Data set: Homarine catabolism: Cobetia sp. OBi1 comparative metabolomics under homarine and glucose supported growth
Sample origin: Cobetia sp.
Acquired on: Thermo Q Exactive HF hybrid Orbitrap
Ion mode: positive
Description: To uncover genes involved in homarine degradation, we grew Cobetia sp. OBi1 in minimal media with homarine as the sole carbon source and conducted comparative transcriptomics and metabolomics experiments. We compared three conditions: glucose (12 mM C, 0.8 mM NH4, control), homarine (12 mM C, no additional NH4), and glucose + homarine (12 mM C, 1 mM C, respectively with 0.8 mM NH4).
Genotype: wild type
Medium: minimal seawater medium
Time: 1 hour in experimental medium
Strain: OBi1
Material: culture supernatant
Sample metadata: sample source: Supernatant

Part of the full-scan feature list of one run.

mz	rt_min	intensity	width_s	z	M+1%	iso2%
221.071	2.24	6.4e4	6	-	-	-
232.097	2.24	6.2e4	5	-	-	-
255.077	2.24	6.1e4	5	-	-	-
262.165	2.24	6.1e4	6	-	-	-
226.108	2.24	6.1e4	15	-	-	-
304.176	2.24	5.6e4	7	-	-	-
182.072	2.24	5.4e4	19	-	-	-
204.066	2.24	5.3e4	6	-	-	-
238.144	2.24	4.8e4	17	-	-	-
203.082	2.24	4.3e4	10	-	-	-
198.067	2.26	1.5e5	51	-	-	-
142.087	2.26	1.5e5	24	-	-	-
82.066	2.26	1.3e5	6	-	-	-
200.092	2.26	1.3e5	6	-	-	-
247.167	2.26	1.2e5	6	-	-	-
241.155	2.26	1.2e5	8	-	-	-
264.066	2.26	1.1e5	5	-	-	-
214.144	2.26	1.1e5	5	-	-	-
183.113	2.26	1.0e5	7	-	-	-
215.139	2.26	9.6e4	7	-	-	-
192.123	2.26	9.3e4	3	-	-	-
237.066	2.26	8.7e4	5	-	-	-
229.061	2.26	6.6e4	13	-	-	-
162.055	2.26	6.2e4	13	-	-	-
167.082	2.26	6.1e4	8	-	-	-
358.130	2.26	5.0e4	17	-	-	-
207.124	2.26	3.9e4	14	-	-	-
129.103	2.26	3.7e4	24	-	-	-
160.097	2.27	1.5e5	5	-	-	-
60.058	2.27	1.1e5	26	-	-	-
163.098	2.27	7.5e4	7	-	-	-
173.129	2.27	6.9e4	10	-	-	-
158.082	2.27	6.1e4	33	-	-	-
244.264	2.27	4.5e4	21	-	-	-
450.195	2.29	9.5e4	42	-	-	-
203.139	2.30	7.0e4	7	-	-	-
315.301	2.30	6.6e4	54	-	-	-
133.076	2.30	4.2e4	11	-	-	-
139.076	2.30	3.5e4	46	-	-	-
263.084	2.32	5.7e4	79	-	-	-
515.161	2.32	4.0e4	11	-	-	-
126.103	2.32	3.6e4	33	-	-	-
105.075	2.33	8.3e4	40	-	-	-
105.045	2.33	7.0e4	19	-	-	-
472.177	2.33	6.1e4	15	-	-	-
93.045	2.33	5.2e4	18	-	-	-
164.137	2.33	4.7e4	17	-	-	-
228.233	2.33	4.3e4	35	-	-	-
258.280	2.33	3.5e4	5	-	-	-
231.252	2.33	2.4e4	7	-	-	-
145.097	2.35	6.4e4	25	-	-	-
149.083	2.35	4.9e4	36	-	-	-
135.077	2.35	4.9e4	24	-	-	-
208.155	2.35	3.8e4	19	-	-	-
521.170	2.35	3.1e4	5	-	-	-
241.111	2.36	9.9e4	29	-	-	-
250.051	2.36	6.3e4	16	-	-	-
300.159	2.36	4.7e4	62	-	-	-
136.040	2.36	3.7e4	17	-	-	-
298.163	2.36	3.4e4	63	-	-	-
84.045	2.36	3.2e4	4	-	-	-
153.077	2.36	2.9e4	5	-	-	-
149.060	2.36	2.8e4	9	-	-	-
225.208	2.38	1.5e5	32	-	-	-
123.041	2.38	4.3e4	26	-	-	-
192.889	2.38	4.2e4	11	-	-	-
428.207	2.38	3.7e4	8	-	-	-
145.979	2.38	3.7e4	13	-	-	-
88.051	2.38	3.3e4	12	-	-	-
502.921	2.38	2.4e4	6	-	-	-
538.120	2.39	7.6e4	15	-	-	-
708.512	2.39	6.4e4	7	-	-	-
209.102	2.39	6.2e4	16	-	-	-
500.190	2.39	4.1e4	28	-	-	-
148.040	2.39	3.9e4	23	-	-	-
252.940	2.41	8.5e4	12	-	-	-
302.115	2.41	7.4e4	101	-	-	-
118.123	2.41	4.7e4	15	-	-	-
152.035	2.41	4.3e4	27	-	-	-
226.129	2.41	3.0e4	14	-	-	-
324.846	2.42	8.6e4	11	-	-	-
444.868	2.42	6.8e4	15	-	-	-
322.848	2.42	6.3e4	11	-	-	-
326.844	2.42	4.6e4	6	-	-	-
105.954	2.42	4.1e4	15	-	-	-
540.118	2.42	4.1e4	13	-	-	-
427.026	2.42	3.8e4	18	-	-	-
464.374	2.42	3.5e4	7	-	-	-
413.988	2.44	1.5e5	19	-	-	-
173.079	2.44	1.2e5	23	-	-	-
397.974	2.44	9.9e4	14	-	-	-
164.007	2.44	6.6e4	14	-	-	-
343.173	2.44	4.4e4	13	-	-	-
227.432	2.44	3.5e4	14	-	-	-
126.078	2.44	3.5e4	11	-	-	-
117.111	2.44	2.9e4	6	-	-	-
349.166	2.44	2.9e4	10	-	-	-
500.923	2.44	2.6e4	12	-	-	-
227.139	2.44	2.6e4	4	-	-	-
360.181	2.45	1.2e5	67	-	-	-
258.170	2.45	5.7e4	14	-	-	-
442.870	2.45	5.7e4	12	-	-	-
72.045	2.45	5.6e4	17	-	-	-
164.067	2.45	3.9e4	28	-	-	-
386.977	2.45	3.8e4	14	-	-	-
244.118	2.45	3.2e4	11	-	-	-
114.067	2.45	2.4e4	58	-	-	-
230.248	2.47	1.2e5	82	-	-	-
250.942	2.47	1.0e5	11	-	-	-
429.016	2.47	6.7e4	19	-	-	-
399.972	2.47	5.3e4	16	-	-	-
178.123	2.47	4.7e4	29	-	-	-
339.921	2.47	3.8e4	27	-	-	-
437.044	2.47	3.7e4	24	-	-	-
456.028	2.47	3.5e4	19	-	-	-
431.015	2.47	3.4e4	8	-	-	-
273.127	2.47	2.8e4	13	-	-	-
451.197	2.47	2.1e4	6	-	-	-
149.014	2.48	1.6e5	21	-	-	-
170.072	2.48	1.2e5	27	-	-	-
400.993	2.48	9.1e4	14	-	-	-
370.963	2.48	8.6e4	16	-	-	-
147.984	2.48	8.0e4	16	-	-	-
103.956	2.48	7.7e4	20	-	-	-
151.012	2.48	7.2e4	18	-	-	-
189.020	2.48	3.3e4	9	-	-	-
195.088	2.48	3.2e4	15	-	-	-
178.058	2.48	2.9e4	15	-	-	-
149.071	2.48	2.5e4	15	-	-	-
162.009	2.50	1.5e5	15	-	-	-
357.968	2.50	1.0e5	23	-	-	-
123.092	2.50	8.7e4	316	-	-	-
384.979	2.50	8.3e4	18	-	-	-
126.067	2.50	7.9e4	34	-	-	-
134.072	2.50	4.2e4	31	-	-	-
372.962	2.50	4.0e4	27	-	-	-
428.207	2.50	3.9e4	10	-	-	-
180.102	2.50	3.2e4	37	-	-	-
251.985	2.50	3.0e4	9	-	-	-
100.040	2.50	2.2e4	9	-	-	-
300.202	2.50	2.0e4	9	-	-	-
141.139	2.51	4.9e4	18	-	-	-
148.112	2.51	3.5e4	28	-	-	-
133.064	2.51	3.4e4	15	-	-	-
213.160	2.51	2.6e4	12	-	-	-
282.031	2.51	2.6e4	5	-	-	-
126.044	2.53	7.0e4	34	-	-	-
275.118	2.53	4.9e4	12	-	-	-
79.042	2.53	3.0e4	32	-	-	-
114.055	2.53	2.7e4	17	-	-	-
200.165	2.53	2.2e4	7	-	-	-
329.149	2.54	3.5e4	20	-	-	-
100.088	2.54	2.7e4	8	-	-	-
213.094	2.54	2.5e4	27	-	-	-
165.066	2.56	1.2e5	26	-	-	-
99.092	2.56	5.5e4	40	-	-	-
259.166	2.56	4.0e4	59	-	-	-
359.966	2.56	3.9e4	29	-	-	-
342.107	2.56	3.5e4	9	-	-	-
156.991	2.56	2.9e4	16	-	-	-
179.064	2.56	2.4e4	12	-	-	-
374.020	2.57	9.1e4	18	-	-	-
396.395	2.57	4.8e4	63	-	-	-
84.045	2.57	3.0e4	33	-	-	-
125.037	2.59	7.3e4	17	-	-	-
368.098	2.59	6.5e4	41	-	-	-
96.056	2.59	4.4e4	14	-	-	-
117.103	2.59	3.1e4	23	-	-	-
152.107	2.59	2.9e4	6	-	-	-
230.093	2.59	2.4e4	12	-	-	-
273.254	2.59	2.3e4	22	-	-	-
245.096	2.60	4.9e4	42	-	-	-
141.038	2.60	4.3e4	21	-	-	-
136.087	2.60	4.3e4	15	-	-	-
133.076	2.60	2.8e4	7	-	-	-
243.207	2.60	2.7e4	31	-	-	-
286.213	2.60	2.6e4	12	-	-	-
106.066	2.60	2.2e4	5	-	-	-
227.428	2.62	3.6e4	22	-	-	-
97.992	2.62	2.2e4	6	-	-	-
299.044	2.64	3.9e4	34	-	-	-
102.067	2.65	2.8e4	7	-	-	-
536.166	2.65	2.7e4	16	-	-	-
405.054	2.67	6.4e4	33	-	-	-
120.064	2.67	2.9e4	9	-	-	-
97.085	2.67	2.6e4	11	-	-	-
165.103	2.67	2.3e4	11	-	-	-
227.212	2.67	2.1e4	5	-	-	-
521.170	2.67	2.1e4	8	-	-	-
91.042	2.68	3.5e4	96	-	-	-
78.035	2.70	3.3e4	23	-	-	-
135.056	2.71	7.2e4	22	-	-	-
294.207	2.71	3.6e4	38	-	-	-
354.940	2.71	3.0e4	8	-	-	-
431.385	2.71	2.8e4	6	-	-	-
195.088	2.73	3.3e4	53	-	-	-
511.069	2.73	3.3e4	94	-	-	-
156.139	2.73	3.1e4	8	-	-	-
371.093	2.73	3.0e4	24	-	-	-
313.177	2.73	2.7e4	15	-	-	-
